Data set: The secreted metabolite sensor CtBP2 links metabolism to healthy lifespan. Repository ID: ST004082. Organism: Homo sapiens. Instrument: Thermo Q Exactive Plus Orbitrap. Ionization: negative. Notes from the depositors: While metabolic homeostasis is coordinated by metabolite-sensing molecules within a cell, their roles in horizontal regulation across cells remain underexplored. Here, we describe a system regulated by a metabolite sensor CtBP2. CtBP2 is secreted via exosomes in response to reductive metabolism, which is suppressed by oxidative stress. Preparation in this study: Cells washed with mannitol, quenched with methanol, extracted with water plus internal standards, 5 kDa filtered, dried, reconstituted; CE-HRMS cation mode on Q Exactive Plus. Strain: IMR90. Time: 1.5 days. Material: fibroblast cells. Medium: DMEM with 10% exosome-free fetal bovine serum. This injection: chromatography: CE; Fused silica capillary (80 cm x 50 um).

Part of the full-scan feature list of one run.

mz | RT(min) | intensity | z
158.925 | 10.38 | 8.9e3 | -
253.050 | 10.39 | 6.7e3 | -
684.831 | 10.39 | 5.9e3 | -
98.974 | 10.41 | 8.1e3 | -
243.062 | 10.41 | 6.2e3 | -
303.458 | 10.42 | 1.3e4 | -
775.908 | 10.42 | 9.9e3 | -
232.065 | 10.42 | 5.8e3 | -
76.970 | 10.43 | 1.6e4 | -
683.931 | 10.43 | 1.3e4 | -
699.912 | 10.43 | 1.0e4 | -
579.953 | 10.44 | 1.3e5 | 1
677.930 | 10.44 | 4.7e4 | 1
601.935 | 10.44 | 1.9e4 | -
585.954 | 10.45 | 4.0e4 | 1
88.040 | 10.45 | 3.5e4 | -
812.971 | 10.45 | 9.0e3 | -
292.473 | 10.46 | 6.4e4 | -
888.967 | 10.46 | 8.1e3 | -
647.474 | 10.46 | 7.5e3 | -
696.462 | 10.46 | 5.1e3 | -
210.033 | 10.47 | 6.2e3 | -
130.062 | 10.47 | 6.6e4 | -
218.067 | 10.47 | 2.2e4 | -
801.980 | 10.47 | 5.7e3 | -
505.988 | 10.48 | 2.7e4 | -
771.524 | 10.48 | 1.1e4 | -
752.992 | 10.48 | 1.0e4 | -
858.511 | 10.48 | 9.8e3 | -
292.975 | 10.48 | 9.1e3 | -
187.097 | 10.48 | 5.6e3 | -
945.497 | 10.48 | 5.0e3 | -
790.989 | 10.49 | 3.6e4 | 1
817.062 | 10.49 | 2.8e4 | -
675.002 | 10.49 | 2.5e4 | 1
722.535 | 10.49 | 1.6e4 | -
922.580 | 10.49 | 1.4e4 | -
761.034 | 10.49 | 1.4e4 | 2
618.021 | 10.49 | 1.3e4 | 1
1002.026 | 10.49 | 1.2e4 | -
